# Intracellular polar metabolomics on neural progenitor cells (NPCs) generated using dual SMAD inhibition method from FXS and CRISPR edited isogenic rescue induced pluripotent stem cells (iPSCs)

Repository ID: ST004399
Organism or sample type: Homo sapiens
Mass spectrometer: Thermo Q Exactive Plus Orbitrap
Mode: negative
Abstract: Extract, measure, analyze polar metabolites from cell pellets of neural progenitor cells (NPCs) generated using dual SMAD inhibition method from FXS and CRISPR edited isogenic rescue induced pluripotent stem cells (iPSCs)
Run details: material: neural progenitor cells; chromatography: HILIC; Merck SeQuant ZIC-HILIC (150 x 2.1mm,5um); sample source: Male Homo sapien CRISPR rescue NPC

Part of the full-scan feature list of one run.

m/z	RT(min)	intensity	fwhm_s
118.004	0.94	1.1e5	34
153.055	0.94	1.0e5	20
207.066	0.94	1.0e5	26
168.049	0.94	9.0e4	16
134.041	0.96	4.6e5	13
134.056	0.96	1.3e5	7
193.061	0.96	1.1e5	19
204.066	0.96	8.2e4	11
133.997	0.99	1.4e5	10
134.041	1.03	4.5e5	9
237.091	1.03	2.6e5	86
76.003	1.03	1.8e5	6
188.038	1.03	1.1e5	16
134.041	1.08	4.3e5	13
207.077	1.08	1.1e5	30
108.032	1.08	9.4e4	20
99.924	1.08	8.6e4	11
183.077	1.08	8.5e4	11
156.056	1.11	2.4e5	7
89.013	1.11	2.1e5	11
138.030	1.11	1.9e5	10
158.035	1.11	1.8e5	6
147.030	1.11	1.6e5	11
172.070	1.11	1.5e5	6
172.051	1.11	1.4e5	7
218.104	1.11	1.4e5	6
176.082	1.11	1.4e5	11
218.068	1.11	1.4e5	14
146.054	1.11	1.4e5	13
176.046	1.11	1.3e5	17
117.045	1.11	1.3e5	9
177.041	1.11	1.2e5	11
139.974	1.11	1.2e5	23
213.078	1.11	1.2e5	11
241.120	1.11	1.1e5	4
136.014	1.11	1.0e5	7
204.052	1.11	1.0e5	16
215.093	1.11	9.6e4	7
199.073	1.13	1.6e5	21
132.019	1.13	1.3e5	10
180.077	1.13	1.1e5	11
178.072	1.13	9.1e4	11
190.061	1.13	9.0e4	17
136.990	1.13	8.6e4	23
134.051	1.15	3.8e5	26
134.057	1.15	1.2e5	9
207.066	1.15	1.1e5	16
204.066	1.15	1.1e5	6
196.903	1.15	1.0e5	16
148.039	1.15	9.2e4	17
125.071	1.20	8.4e4	17
127.003	1.23	9.8e4	46
100.984	1.23	9.0e4	19
123.901	1.23	9.0e4	7
134.041	1.25	4.2e5	4
132.037	1.25	1.5e5	81
100.003	1.25	9.5e4	10
114.027	1.27	1.1e5	21
181.061	1.27	9.9e4	43
136.053	1.30	1.0e5	20
168.049	1.30	9.8e4	13
82.945	1.30	9.4e4	19
107.037	1.32	1.4e5	13
133.997	1.32	1.3e5	7
193.061	1.32	1.1e5	27
163.050	1.32	1.0e5	10
175.080	1.34	1.3e5	41
91.039	1.34	8.4e4	9
120.019	1.37	2.0e5	40
115.014	1.37	1.1e5	6
121.003	1.37	1.0e5	19
177.066	1.37	9.8e4	40
84.044	1.37	8.6e4	6
152.045	1.39	2.1e5	40
150.041	1.39	2.0e5	110
151.061	1.39	1.1e5	19
169.061	1.39	1.0e5	30
178.072	1.39	8.7e4	11
134.041	1.42	3.7e5	16
134.054	1.42	1.9e5	9
146.054	1.42	1.3e5	17
179.034	1.42	1.1e5	33
136.014	1.42	9.1e4	19
188.057	1.44	1.7e5	34
158.035	1.44	1.2e5	10
147.030	1.46	1.7e5	13
118.021	1.46	1.2e5	57
142.040	1.46	1.2e5	14
205.073	1.46	1.1e5	21
185.046	1.46	1.1e5	34
117.045	1.46	1.1e5	11
182.046	1.46	1.0e5	10
208.061	1.46	1.0e5	6
172.051	1.46	1.0e5	9
161.035	1.46	9.4e4	21
218.068	1.46	9.0e4	24
212.057	1.46	8.6e4	10
172.070	1.46	8.5e4	7
115.029	1.46	8.2e4	7
134.035	1.49	8.5e5	13
